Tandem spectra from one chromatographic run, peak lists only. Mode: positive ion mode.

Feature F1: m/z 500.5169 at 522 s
+++, above 20% of base peak: m/z 498.5008	500.5170
+, below 5%: m/z 120.9669	233.0845	345.2174	457.3367	482.4695	497.4955	498.3296	498.3757	498.4227

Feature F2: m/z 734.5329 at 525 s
+++, above 20% of base peak: m/z 184.0728	454.2908	455.2952	734.5328
++, 5-20%: m/z 185.0771
+, below 5%: m/z 436.2815	456.3012

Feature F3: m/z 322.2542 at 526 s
+++, above 20% of base peak: m/z 322.2530
++, 5-20%: m/z 112.0201	139.0433	320.3111
+, below 5%: m/z 109.0760	110.0770	113.0251	121.0809	123.0882	126.0363	127.0445	130.0325	140.0494	154.0690	196.1187	274.2536	319.3060	320.2353

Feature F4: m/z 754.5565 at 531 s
+++, above 20% of base peak: m/z 184.0724	470.2862	471.2892	754.5572
++, 5-20%: m/z 146.9809	361.2743	551.4996	573.4832	697.4799
+, below 5%: m/z 392.2914	395.2497	452.2773	472.2896	574.4852	698.4798

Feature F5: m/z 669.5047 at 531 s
+++, above 20% of base peak: m/z 413.2642	414.2667	431.2764	669.5026
++, 5-20%: m/z 355.2611
+, below 5%: m/z 311.2873	415.2690	432.2748	667.4603

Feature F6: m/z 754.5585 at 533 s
+++, above 20% of base peak: m/z 146.9813	184.0731	361.2714	470.2851	471.2887	551.5025	573.4821	697.4750	754.5559
++, 5-20%: m/z 203.1807	362.2716	435.2468	441.2316	552.4983	574.4944	698.4858	752.5533
+, below 5%: m/z 392.2875

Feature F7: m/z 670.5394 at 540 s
+++, above 20% of base peak: m/z 107.0873	158.0790	163.1477	201.1594	213.1653	215.1821	227.1797	339.2588	355.2615	361.3186	362.3182	413.2657	414.2928	415.3114	667.4815	667.5285	668.4905	668.5356

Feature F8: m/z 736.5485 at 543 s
+++, above 20% of base peak: m/z 184.0722	454.2896	736.5476
++, 5-20%: m/z 185.0754	455.2950
+, below 5%: m/z 734.5664

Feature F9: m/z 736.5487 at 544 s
+++, above 20% of base peak: m/z 184.0724	454.2894	455.2961	736.5463
++, 5-20%: m/z 185.0752
+, below 5%: m/z 456.2951	734.5684

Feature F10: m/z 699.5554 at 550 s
+++, above 20% of base peak: m/z 184.0725	414.2977	697.5147	699.5521
++, 5-20%: m/z 321.2466	339.2691	367.3002	396.2931	440.3117	443.3199	696.4764	696.5365	697.4484
+, below 5%: m/z 215.1757	397.2671	412.2854	415.2623	421.2338

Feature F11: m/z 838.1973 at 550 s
+++, above 20% of base peak: m/z 184.0735	357.0667	838.1967
++, 5-20%: m/z 146.9810	167.0543	185.0770	225.0437	239.0941	240.0951	241.0915	299.0612	300.0611	301.0591	355.0711	356.0706	361.0215	651.5299	834.5836

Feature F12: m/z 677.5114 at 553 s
+++, above 20% of base peak: m/z 397.2707	677.5145
++, 5-20%: m/z 303.2321	355.2571	356.2612	398.2653	399.2693
+, below 5%: m/z 137.1157	213.1662	373.2483	397.1300	400.2838	675.5145

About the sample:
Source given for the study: animalia
Mass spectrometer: maXis
Preparation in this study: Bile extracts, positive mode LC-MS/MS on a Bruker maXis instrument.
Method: positive mode LC-MS/MS, maXis
Material: bile
Dataset: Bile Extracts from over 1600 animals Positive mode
